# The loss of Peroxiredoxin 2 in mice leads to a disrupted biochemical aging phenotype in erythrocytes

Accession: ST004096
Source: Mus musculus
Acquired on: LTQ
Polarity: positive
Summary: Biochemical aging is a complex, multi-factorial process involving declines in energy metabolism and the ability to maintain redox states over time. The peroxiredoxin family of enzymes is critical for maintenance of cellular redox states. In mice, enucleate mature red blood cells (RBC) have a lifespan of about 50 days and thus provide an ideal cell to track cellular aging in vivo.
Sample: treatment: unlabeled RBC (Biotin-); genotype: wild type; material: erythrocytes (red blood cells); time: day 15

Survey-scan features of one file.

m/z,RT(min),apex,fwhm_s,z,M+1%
108.1,0.60,1.9e4,5,-,-
426.1,0.60,1.7e4,2,-,-
335.1,0.60,9.7e3,3,-,-
327.9,0.61,2.5e4,4,-,-
770.6,0.61,1.2e4,3,-,-
140.1,0.61,1.2e4,4,-,-
379.8,0.61,1.1e4,2,-,-
582.7,0.61,5.1e4,4,-,-
718.6,0.61,3.3e4,5,-,-
141.2,0.61,1.8e4,15,-,-
346.3,0.61,1.4e4,3,-,-
514.7,0.62,7.4e4,5,1,16
802.6,0.62,4.5e4,4,-,-
430.8,0.62,4.1e4,4,-,-
870.5,0.62,2.9e4,3,-,-
836.5,0.62,2.8e4,3,-,-
192.0,0.62,2.7e4,3,-,-
868.6,0.62,2.4e4,3,-,-
854.6,0.62,1.4e4,4,-,-
954.5,0.62,1.3e4,3,-,-
902.4,0.63,6.2e4,2,1,23
730.5,0.63,5.0e4,3,-,-
886.5,0.63,4.0e4,3,1,34
600.6,0.63,3.7e4,3,-,-
869.5,0.63,2.4e4,2,-,-
645.9,0.63,1.6e4,2,-,-
986.5,0.63,1.5e4,2,-,-
926.6,0.63,1.4e4,3,-,-
850.4,0.64,8.3e4,3,1,27
834.5,0.64,8.0e4,3,1,29
818.5,0.64,6.9e4,4,1,30
328.8,0.64,6.8e4,3,-,-
496.7,0.64,6.5e4,3,1,26
510.6,0.64,5.7e4,3,-,-
700.6,0.64,5.7e4,3,1,31
734.6,0.64,5.4e4,4,-,-
866.5,0.64,5.2e4,3,1,73
648.5,0.64,4.4e4,3,-,-
798.4,0.64,4.4e4,3,1,49
918.4,0.64,3.7e4,3,1,33
852.5,0.64,3.6e4,3,-,-
732.5,0.64,3.6e4,3,1,40
684.6,0.64,3.5e4,4,1,35
800.5,0.64,3.3e4,2,1,50
882.5,0.64,2.7e4,2,-,-
724.7,0.64,2.7e4,1,1,61
934.4,0.64,2.5e4,2,-,-
664.4,0.64,2.5e4,3,-,-
623.4,0.64,2.3e4,3,1,50
634.7,0.64,2.1e4,4,-,-
970.5,0.64,2.0e4,2,-,-
597.6,0.64,1.8e4,2,-,-
826.5,0.64,1.5e4,3,-,-
380.8,0.64,1.4e4,5,-,-
673.0,0.64,1.4e4,2,-,-
674.8,0.64,1.4e4,3,-,-
936.6,0.64,1.3e4,3,-,-
920.5,0.64,1.3e4,2,-,-
719.5,0.64,1.1e4,5,-,-
809.7,0.64,1.1e4,2,-,-
125.0,0.64,8.3e4,3,-,-
666.6,0.64,8.0e4,4,1,15
290.8,0.64,7.1e4,2,-,-
211.2,0.64,7.0e4,3,-,-
580.6,0.64,5.5e4,2,-,-
433.2,0.64,5.5e4,4,-,-
564.6,0.64,5.3e4,2,1,19
362.9,0.64,5.0e4,5,-,-
662.4,0.64,4.7e4,3,1,18
768.6,0.64,4.6e4,3,-,-
650.7,0.64,4.3e4,4,-,-
512.7,0.64,4.3e4,2,-,-
664.6,0.64,4.2e4,2,1,67
279.0,0.64,3.8e4,2,1,32
428.7,0.64,3.6e4,3,-,-
784.5,0.64,3.6e4,3,-,-
640.5,0.64,3.3e4,2,1,37
690.5,0.64,3.2e4,3,1,57
442.7,0.64,3.2e4,3,-,-
740.6,0.64,3.1e4,2,1,36
498.8,0.64,2.7e4,4,1,42
680.5,0.64,2.5e4,2,-,-
672.4,0.64,2.4e4,2,1,50
572.8,0.64,2.4e4,3,-,-
566.7,0.64,2.4e4,5,-,-
657.6,0.64,2.3e4,3,-,-
622.5,0.64,2.3e4,3,-,-
786.6,0.64,2.3e4,3,1,37
596.6,0.64,2.2e4,3,-,-
594.5,0.64,2.2e4,5,1,45
832.5,0.64,2.2e4,3,-,-
736.7,0.64,2.1e4,3,-,-
706.8,0.64,2.1e4,3,-,-
658.8,0.64,2.1e4,2,-,-
516.7,0.64,2.1e4,2,-,-
526.6,0.64,2.1e4,2,1,55
830.5,0.64,1.9e4,3,-,-
900.2,0.64,1.8e4,2,-,-
717.5,0.64,1.7e4,3,-,-
380.9,0.64,1.6e4,5,-,-
696.9,0.64,1.5e4,3,-,-
528.5,0.64,1.4e4,3,-,-
859.8,0.64,1.4e4,2,-,-
909.5,0.64,1.3e4,2,-,-
776.6,0.64,1.3e4,1,-,-
621.4,0.64,1.2e4,3,-,-
862.1,0.64,1.1e4,3,-,-
525.0,0.64,1.0e4,3,-,-
168.3,0.65,7.8e4,3,-,-
604.5,0.65,5.1e4,1,-,-
484.8,0.65,4.9e4,2,-,-
704.5,0.65,4.7e4,2,-,-
552.6,0.65,4.3e4,2,-,-
536.6,0.65,4.2e4,2,1,38
400.8,0.65,3.8e4,1,-,-
418.4,0.65,3.7e4,6,-,-
310.3,0.65,3.5e4,1,-,-
788.2,0.65,3.4e4,2,1,65
500.7,0.65,3.3e4,1,-,-
538.7,0.65,3.2e4,3,-,-
606.8,0.65,2.9e4,2,1,61
693.8,0.65,2.8e4,3,-,-
774.7,0.65,2.8e4,2,1,54
758.6,0.65,2.8e4,2,-,-
554.4,0.65,2.8e4,2,1,33
470.7,0.65,2.8e4,2,-,-
360.8,0.65,2.7e4,4,-,-
838.8,0.65,2.7e4,1,-,-
520.7,0.65,2.6e4,2,-,-
652.6,0.65,2.6e4,2,-,-
570.6,0.65,2.5e4,1,-,-
708.4,0.65,2.5e4,3,-,-
635.6,0.65,2.5e4,2,-,-
590.9,0.65,2.5e4,2,1,52
709.7,0.65,2.4e4,1,-,-
639.5,0.65,2.4e4,1,-,-
688.7,0.65,2.3e4,2,-,-
722.6,0.65,2.3e4,1,-,-
589.7,0.65,2.3e4,1,-,-
756.9,0.65,2.2e4,3,-,-
544.8,0.65,2.0e4,2,-,-
638.6,0.65,2.0e4,3,-,-
760.6,0.65,2.0e4,3,-,-
293.0,0.65,1.9e4,5,-,-
842.7,0.65,1.9e4,3,1,71
504.7,0.65,1.9e4,2,1,49
743.6,0.65,1.8e4,2,-,-
636.7,0.65,1.8e4,2,-,-
738.0,0.65,1.7e4,2,-,-
348.9,0.65,1.7e4,2,-,-
229.1,0.65,1.7e4,4,-,-
678.5,0.65,1.6e4,3,-,-
486.4,0.65,1.5e4,2,-,-
583.7,0.65,1.5e4,2,-,-
655.0,0.65,1.5e4,2,-,-
644.8,0.65,1.4e4,2,-,-
660.8,0.65,1.4e4,2,-,-
747.6,0.65,1.3e4,2,-,-
871.7,0.65,1.2e4,2,1,74
904.7,0.65,1.1e4,5,-,-
503.7,0.65,1.1e4,2,-,-
803.8,0.65,1.0e4,2,-,-
540.8,0.65,1.0e4,2,-,-
971.8,0.65,9.9e3,4,-,-
220.2,0.65,6.8e4,1,-,-
246.2,0.65,6.8e4,1,-,-
197.0,0.65,6.0e4,2,-,-
165.0,0.65,4.7e4,1,-,-
316.9,0.65,4.3e4,1,1,27
232.9,0.65,4.2e4,2,-,-
399.1,0.65,4.2e4,1,-,-
300.9,0.65,4.2e4,1,-,-
113.0,0.65,3.7e4,2,-,-
128.1,0.65,3.2e4,1,-,-
136.3,0.65,3.2e4,9,-,-
213.0,0.65,3.0e4,2,-,-
223.1,0.65,3.0e4,9,-,-
384.8,0.65,2.9e4,1,-,-
436.6,0.65,2.8e4,1,-,-
253.0,0.65,2.8e4,2,-,-
368.7,0.65,2.7e4,1,-,-
264.9,0.65,2.6e4,1,-,-
390.9,0.65,2.4e4,3,-,-
178.1,0.65,2.2e4,1,-,-
444.8,0.65,2.2e4,4,-,-
841.6,0.65,2.1e4,2,-,-
161.1,0.65,1.9e4,2,-,-
255.1,0.65,1.9e4,2,-,-
235.0,0.65,1.8e4,2,-,-
458.7,0.65,1.7e4,3,-,-
334.9,0.65,1.7e4,2,-,-
610.7,0.65,1.7e4,2,-,-
560.8,0.65,1.7e4,2,-,-
492.8,0.65,1.6e4,3,-,-
408.9,0.65,1.6e4,3,-,-
281.0,0.65,1.6e4,2,-,-
628.3,0.65,1.5e4,2,-,-
474.5,0.65,1.5e4,1,-,-
402.8,0.65,1.5e4,2,-,-
484.0,0.65,1.4e4,2,-,-
